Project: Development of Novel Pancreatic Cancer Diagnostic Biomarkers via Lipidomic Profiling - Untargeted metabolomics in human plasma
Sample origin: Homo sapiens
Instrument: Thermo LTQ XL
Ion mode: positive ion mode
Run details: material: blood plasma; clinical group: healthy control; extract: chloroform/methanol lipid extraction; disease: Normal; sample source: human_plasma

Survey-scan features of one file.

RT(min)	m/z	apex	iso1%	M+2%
0.10	302.143	7.2e5	-	-
0.26	302.143	7.7e5	-	-
0.39	302.143	8.0e5	-	-
0.49	302.143	6.0e5	-	-
0.60	302.143	6.0e5	-	-
0.75	302.143	7.7e5	-	-
0.92	302.143	6.6e5	-	-
1.02	62.068	7.0e5	-	-
1.03	199.168	6.6e5	-	-
1.05	121.122	5.5e7	-	-
1.09	138.906	1.1e6	-	-
1.11	80.947	1.7e6	-	-
1.11	114.066	1.3e6	-	-
1.11	96.921	9.4e5	-	-
1.17	216.922	1.1e6	-	-
1.19	301.140	1.1e7	17	-
1.19	203.052	8.3e6	-	-
1.19	116.070	2.3e6	-	-
1.22	219.026	3.2e6	-	-
1.23	281.171	2.2e6	-	-
1.25	158.963	3.3e6	-	-
1.25	118.086	3.0e6	-	-
1.25	317.114	2.8e6	-	-
1.25	242.924	1.7e6	-	-
1.26	90.976	4.6e6	-	-
1.26	226.950	2.7e6	-	-
1.26	106.950	1.6e6	-	-
1.27	83.046	1.2e7	-	-
1.28	414.214	1.3e6	-	-
1.33	132.101	7.1e6	-	-
1.33	157.083	2.3e6	-	-
1.33	166.085	2.0e6	-	-
1.37	245.135	2.8e6	-	-
1.38	205.075	1.5e6	-	-
1.38	399.243	1.3e6	-	-
1.38	145.016	1.1e6	-	-
1.43	135.101	9.4e5	-	-
1.47	205.084	1.2e6	-	-
1.51	229.140	5.5e6	-	-
1.51	207.158	5.0e6	-	-
1.51	163.132	3.6e6	-	-
1.51	185.114	2.1e6	-	-
1.51	224.185	1.6e6	-	-
1.51	205.079	1.2e6	-	-
1.52	104.114	1.9e6	-	-
1.53	359.203	2.0e6	-	-
1.53	391.228	1.7e6	-	-
1.60	61.064	1.5e7	-	-
1.61	121.122	5.5e7	-	-
1.61	103.111	2.5e7	-	-
1.61	280.161	1.0e6	-	-
1.65	135.101	9.8e5	-	-
1.68	324.136	1.4e6	-	-
1.75	376.258	4.1e7	23	-
1.75	122.125	3.9e6	-	-
1.77	393.285	2.0e7	23	-
1.77	398.239	1.1e7	22	-
1.78	79.075	5.3e6	-	-
1.89	135.101	1.1e6	-	-
2.01	62.068	5.8e5	-	-
2.09	316.247	7.4e5	-	-
2.11	157.083	6.5e5	-	-
2.13	121.122	5.3e7	-	-
2.13	205.074	2.1e6	-	-
2.13	145.016	1.5e6	-	-
2.13	83.046	9.5e5	-	-
2.13	189.096	7.4e5	-	-
2.19	302.143	7.8e5	-	-
2.28	260.236	4.6e6	17	-
2.48	199.168	1.0e6	-	-
2.52	121.122	5.4e7	-	-
2.67	274.273	8.0e5	-	-
2.78	121.122	4.7e7	-	-
2.78	83.046	6.8e5	-	-
2.81	302.143	1.2e6	-	-
2.85	288.288	2.4e6	-	-
2.87	121.122	4.3e7	-	-
2.89	313.142	1.0e6	-	-
2.92	281.171	9.4e6	14	-
2.93	259.189	2.3e7	14	-
2.93	185.116	1.8e6	-	-
2.93	276.216	1.6e6	-	-
2.97	260.236	4.3e6	-	-
2.98	279.158	2.0e7	16	-
2.98	301.140	9.4e6	15	-
2.98	205.085	4.7e6	-	-
2.98	149.023	2.4e6	-	-
3.09	393.310	2.6e7	26	-
3.09	415.292	1.5e6	-	-
3.10	288.288	1.8e6	-	-
3.17	290.283	5.0e6	-	-
3.29	309.202	2.3e7	-	-
3.31	199.169	6.8e7	13	-
3.31	287.221	4.5e7	18	-
3.31	304.247	2.2e7	17	-
3.31	111.116	1.6e7	-	-
3.32	310.206	4.1e6	-	-
3.36	247.226	1.8e6	-	-
3.40	149.023	1.9e6	-	-
3.43	104.114	1.3e6	-	-
